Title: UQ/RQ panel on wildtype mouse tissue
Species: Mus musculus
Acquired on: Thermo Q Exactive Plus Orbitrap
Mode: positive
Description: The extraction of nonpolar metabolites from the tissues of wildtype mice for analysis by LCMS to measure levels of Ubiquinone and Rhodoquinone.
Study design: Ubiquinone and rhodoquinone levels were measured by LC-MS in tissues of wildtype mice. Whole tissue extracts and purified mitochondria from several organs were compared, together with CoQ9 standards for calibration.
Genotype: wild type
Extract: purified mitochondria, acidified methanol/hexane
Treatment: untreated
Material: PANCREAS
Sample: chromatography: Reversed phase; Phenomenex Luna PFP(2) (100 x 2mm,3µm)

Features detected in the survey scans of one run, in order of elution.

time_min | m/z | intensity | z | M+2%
9.74 | 818.050 | 3.1e4 | - | -
9.74 | 974.908 | 2.8e4 | - | -
9.74 | 831.445 | 7.8e4 | 1 | 105
9.74 | 851.958 | 7.2e4 | 2 | -
9.74 | 951.404 | 7.1e4 | - | -
9.74 | 843.972 | 6.9e4 | - | -
9.74 | 932.447 | 6.8e4 | - | -
9.74 | 874.745 | 6.5e4 | - | -
9.74 | 905.423 | 5.9e4 | - | -
9.74 | 878.487 | 5.9e4 | - | -
9.74 | 871.976 | 5.6e4 | - | -
9.74 | 830.962 | 5.4e4 | 1 | -
9.74 | 895.934 | 5.0e4 | - | -
9.74 | 845.971 | 4.5e4 | - | -
9.74 | 959.380 | 4.3e4 | - | -
9.74 | 920.514 | 4.1e4 | - | -
9.74 | 875.731 | 4.1e4 | - | -
9.74 | 772.972 | 3.9e4 | - | -
9.74 | 976.361 | 3.9e4 | - | -
9.74 | 994.372 | 3.9e4 | - | -
9.74 | 873.976 | 3.6e4 | - | -
9.74 | 919.938 | 3.6e4 | - | -
9.74 | 926.945 | 3.4e4 | - | -
9.74 | 948.397 | 3.2e4 | - | -
9.74 | 782.007 | 3.0e4 | - | -
9.74 | 915.952 | 2.8e4 | - | -
9.74 | 914.761 | 2.8e4 | - | -
9.74 | 973.901 | 2.7e4 | - | -
9.74 | 850.974 | 8.0e4 | - | -
9.74 | 864.991 | 7.0e4 | - | -
9.74 | 874.474 | 6.9e4 | 2 | -
9.74 | 865.983 | 6.7e4 | - | -
9.74 | 868.988 | 6.3e4 | - | -
9.74 | 898.491 | 6.3e4 | - | -
9.74 | 879.495 | 6.0e4 | - | -
9.74 | 867.994 | 5.9e4 | - | -
9.74 | 844.956 | 5.8e4 | - | -
9.74 | 854.969 | 5.8e4 | - | -
9.74 | 837.958 | 5.7e4 | - | -
9.74 | 819.456 | 5.6e4 | - | -
9.74 | 987.364 | 5.4e4 | - | -
9.74 | 977.367 | 5.4e4 | - | -
9.74 | 914.441 | 5.4e4 | 2 | -
9.74 | 785.995 | 4.7e4 | 1 | -
9.74 | 962.559 | 4.6e4 | - | -
9.74 | 923.938 | 4.5e4 | 1 | -
9.74 | 866.966 | 4.3e4 | - | -
9.74 | 878.956 | 3.9e4 | - | -
9.74 | 912.953 | 3.6e4 | - | -
9.74 | 928.580 | 3.3e4 | - | -
9.74 | 898.939 | 3.1e4 | - | -
9.74 | 799.445 | 2.9e4 | 2 | -
9.74 | 697.490 | 2.7e4 | - | -
9.74 | 668.619 | 2.5e4 | - | -
9.74 | 770.991 | 2.3e4 | - | -
9.74 | 847.967 | 8.3e4 | 1 | 92
9.74 | 883.974 | 8.0e4 | - | -
9.74 | 875.476 | 7.8e4 | - | -
9.74 | 855.987 | 7.7e4 | - | -
9.74 | 840.442 | 7.5e4 | 2 | -
9.74 | 830.474 | 7.3e4 | - | -
9.74 | 842.972 | 7.3e4 | - | -
9.74 | 797.007 | 7.1e4 | 1 | -
9.74 | 882.967 | 6.8e4 | - | -
9.74 | 797.581 | 6.3e4 | - | -
9.74 | 775.508 | 6.1e4 | 2 | -
9.74 | 861.971 | 5.7e4 | - | -
9.74 | 860.970 | 5.3e4 | - | -
9.74 | 921.380 | 5.1e4 | - | -
9.74 | 823.948 | 5.0e4 | - | -
9.74 | 929.404 | 5.0e4 | - | -
9.74 | 923.421 | 5.0e4 | - | -
9.74 | 894.969 | 4.9e4 | - | -
9.74 | 607.498 | 4.9e4 | - | -
9.74 | 826.949 | 4.8e4 | - | -
9.74 | 899.937 | 4.4e4 | - | -
9.74 | 893.960 | 4.4e4 | - | -
9.74 | 910.426 | 4.4e4 | - | -
9.74 | 876.976 | 4.1e4 | - | -
9.74 | 931.919 | 3.5e4 | - | -
9.74 | 917.929 | 3.0e4 | - | -
9.74 | 941.942 | 3.0e4 | - | -
9.74 | 902.938 | 3.0e4 | - | -
9.74 | 925.417 | 2.9e4 | - | -
9.74 | 779.991 | 2.8e4 | - | -
9.74 | 688.516 | 2.2e4 | - | -
9.75 | 841.998 | 7.5e4 | - | -
9.75 | 838.943 | 7.5e4 | 2 | -
9.75 | 909.539 | 5.2e4 | - | -
9.75 | 825.958 | 4.4e4 | - | -
9.75 | 627.206 | 4.2e4 | - | -
9.75 | 720.575 | 4.2e4 | - | -
9.75 | 892.976 | 4.0e4 | - | -
9.75 | 911.448 | 4.0e4 | 2 | -
9.75 | 798.552 | 3.6e4 | - | -
9.75 | 927.942 | 3.2e4 | - | -
9.75 | 600.487 | 2.9e4 | - | -
9.75 | 843.669 | 2.5e4 | - | -
9.75 | 617.790 | 2.4e4 | - | -
9.75 | 877.973 | 4.3e4 | - | -
